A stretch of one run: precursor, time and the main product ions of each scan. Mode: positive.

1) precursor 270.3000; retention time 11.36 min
- strong (above 30% of base peak): 186.1996 270.2993
- medium (10-30%): 226.2332
- weak (below 10%): 83.0480 97.0648 187.2009 204.0407 230.1192 254.2269 268.2480

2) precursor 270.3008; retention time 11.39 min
- strong (above 30% of base peak): 270.3007
- medium (10-30%): 186.1996 226.2347
- weak (below 10%): 186.0857 187.2013 204.0443 227.2401 254.2334 268.2498

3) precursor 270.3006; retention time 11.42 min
- strong (above 30% of base peak): 186.1981 270.3007
- medium (10-30%): 226.2342
- weak (below 10%): 69.0314 102.0959 184.1853 187.2025 227.2433 254.2243 268.2457

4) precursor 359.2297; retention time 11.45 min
- strong (above 30% of base peak): 90.9419 359.2286
- medium (10-30%): 158.9386 226.9316 357.1897
- weak (below 10%): 293.1209

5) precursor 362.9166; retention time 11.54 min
- strong (above 30% of base peak): 90.9419 158.9387
- medium (10-30%): 226.9327
- weak (below 10%): 64.9386 160.9972 162.0250 162.9725 360.2291 361.1526 361.2306

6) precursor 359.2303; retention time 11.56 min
- strong (above 30% of base peak): 359.2290
- medium (10-30%): 90.9419 158.9383 357.1938
- weak (below 10%): 156.9615 226.9333 357.1544

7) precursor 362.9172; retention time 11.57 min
- strong (above 30% of base peak): 90.9422 158.9385
- medium (10-30%): 226.9353 361.2321
- weak (below 10%): 360.2303 361.1387 361.1805

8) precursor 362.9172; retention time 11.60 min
- strong (above 30% of base peak): 90.9416 158.9397
- medium (10-30%): 226.9335
- weak (below 10%): 123.0135 156.9595 360.2283 361.1385 361.1831 361.2305

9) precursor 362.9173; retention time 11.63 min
- strong (above 30% of base peak): 90.9423 158.9392 226.9333
- medium (10-30%): 361.2252
- weak (below 10%): 160.9911 293.1605 295.0815 323.1844 360.2126 361.1897

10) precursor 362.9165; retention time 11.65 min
- strong (above 30% of base peak): 90.9415 158.9387 226.9321
- medium (10-30%): 361.2262
- weak (below 10%): 160.9942 165.0645 243.0189 301.1608 360.2096 361.1364

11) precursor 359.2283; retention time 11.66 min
- strong (above 30% of base peak): 90.9417 357.1947 359.2296
- medium (10-30%): 158.9386
- weak (below 10%): 115.0501 132.9597 185.0869 225.0940 226.9361

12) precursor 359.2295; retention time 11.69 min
- strong (above 30% of base peak): 359.2289
- medium (10-30%): 90.9435 158.9382 357.1945
- weak (below 10%): 155.0608 224.0106 226.9331 289.1599

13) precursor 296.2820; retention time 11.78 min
- strong (above 30% of base peak): 90.9421 158.9396
- medium (10-30%): 254.2665
- weak (below 10%): 160.9944 162.9747 179.0468 226.9356 255.1208 255.2682

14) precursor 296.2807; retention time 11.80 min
- strong (above 30% of base peak): 90.9422
- medium (10-30%): 158.9388 254.2683
- weak (below 10%): 111.0827 135.9954 170.1719 186.1963 226.9344 238.1037 296.2773

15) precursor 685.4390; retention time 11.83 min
- strong (above 30% of base peak): 685.4384
- weak (below 10%): 184.8701 226.9319 683.6346

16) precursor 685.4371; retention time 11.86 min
- strong (above 30% of base peak): 685.4368
- weak (below 10%): 90.9417 132.9577 226.9319 230.9953 291.1786 355.1750

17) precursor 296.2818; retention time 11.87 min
- strong (above 30% of base peak): 90.9420 158.9394 254.2667
- medium (10-30%): 255.2700 296.2809
- weak (below 10%): 69.0321 83.0510 95.0535 108.9552 226.9358

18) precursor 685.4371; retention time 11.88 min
- strong (above 30% of base peak): 685.4387
- weak (below 10%): 158.9402 226.9350 245.0930 285.9637 555.0266 683.3336 683.4761 683.6266

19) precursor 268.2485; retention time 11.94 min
- strong (above 30% of base peak): 186.1994 226.2344
- medium (10-30%): 69.0309 97.0666 102.0967 151.1207 227.2378
- weak (below 10%): 268.2464

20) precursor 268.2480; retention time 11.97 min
- strong (above 30% of base peak): 186.1985 226.2350
- medium (10-30%): 83.0485 134.9748 227.2338 268.2450

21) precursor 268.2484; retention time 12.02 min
- strong (above 30% of base peak): 186.1983 226.2348
- medium (10-30%): 128.1150 139.1229 184.1781

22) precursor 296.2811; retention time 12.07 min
- strong (above 30% of base peak): 90.9419 158.9397 254.2674
- medium (10-30%): 255.2684 296.2848
- weak (below 10%): 92.9486 111.0868 119.0555 184.8644 237.0922

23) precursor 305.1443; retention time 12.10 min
- strong (above 30% of base peak): 305.1432
- weak (below 10%): 170.0076 263.3212 303.1228 303.2941

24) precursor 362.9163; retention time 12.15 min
- strong (above 30% of base peak): 90.9417 158.9381
- medium (10-30%): 184.8643 226.9325
- weak (below 10%): 82.9095 360.2270 361.1342

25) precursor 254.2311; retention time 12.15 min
- strong (above 30% of base peak): 212.2167
- medium (10-30%): 83.0489 213.2193 254.2307
- weak (below 10%): 69.0294 95.0519 109.0707 123.0866 142.1314 210.2031

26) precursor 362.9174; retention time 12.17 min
- strong (above 30% of base peak): 90.9416 158.9386
- medium (10-30%): 226.9326
- weak (below 10%): 159.9446 161.1121 175.0985 184.8670 360.2315 361.1342 361.2333

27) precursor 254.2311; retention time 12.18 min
- strong (above 30% of base peak): 212.2166
- medium (10-30%): 210.2038 213.2191 254.2307
- weak (below 10%): 72.0436 83.0488 86.0627 95.0513 137.1043 142.1300

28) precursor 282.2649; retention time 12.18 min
- strong (above 30% of base peak): 240.2507
- medium (10-30%): 241.2551 282.2642
- weak (below 10%): 69.0315 83.0473 109.0694 137.1030 142.1295 238.2379 240.2179

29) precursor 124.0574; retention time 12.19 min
- strong (above 30% of base peak): 124.0576
- medium (10-30%): 83.0247 107.0287
- weak (below 10%): 84.0273 95.0257 106.0318 108.0264 109.0426 121.0589 122.0645

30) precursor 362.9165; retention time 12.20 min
- strong (above 30% of base peak): 90.9417 158.9380
- medium (10-30%): 226.9345
- weak (below 10%): 345.1975 360.2287

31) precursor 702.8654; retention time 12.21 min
- strong (above 30% of base peak): 226.9331
- medium (10-30%): 158.9388 362.9163
- weak (below 10%): 90.9426 200.9317 227.9377 294.9235 430.9078

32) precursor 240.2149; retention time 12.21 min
- strong (above 30% of base peak): 198.2012
- medium (10-30%): 69.0308 97.0668 142.1335 199.2030
- weak (below 10%): 83.0512 85.0658 111.0886 128.1142 240.2139

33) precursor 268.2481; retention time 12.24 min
- strong (above 30% of base peak): 226.2332
- medium (10-30%): 83.0501 186.2001 227.2374 268.2485
- weak (below 10%): 69.0303 97.0665 102.0948 111.0823 114.0947

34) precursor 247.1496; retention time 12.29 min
- strong (above 30% of base peak): 124.0573 148.0596
- medium (10-30%): 165.0886
- weak (below 10%): 83.0256 107.0279 125.0611 132.9007 137.9397 145.9405 149.0570

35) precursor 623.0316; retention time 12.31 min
- strong (above 30% of base peak): 540.0031 623.0316
- medium (10-30%): 331.9426 393.9630 413.9723 415.9650 455.9824 475.9895 477.9838 558.0156

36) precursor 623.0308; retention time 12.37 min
- strong (above 30% of base peak): 540.0035 623.0313
- medium (10-30%): 393.9631 415.9671 455.9799 475.9886 477.9848 558.0142
- weak (below 10%): 331.9435 413.9678

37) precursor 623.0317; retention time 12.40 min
- strong (above 30% of base peak): 540.0032 623.0322
- medium (10-30%): 393.9620 455.9828 475.9885 477.9856 558.0153
- weak (below 10%): 413.9696 415.9644 541.0065

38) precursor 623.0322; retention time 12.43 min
- strong (above 30% of base peak): 477.9850 540.0034 623.0312
- medium (10-30%): 393.9637 455.9823 475.9894 541.0059 558.0156
- weak (below 10%): 413.9703 415.9657

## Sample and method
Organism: Lobophytum sp.
MS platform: maXis
Sample: material: soft coral extract
Project: Soft Coral Lobophytum in Sabang Island 2020
MassIVE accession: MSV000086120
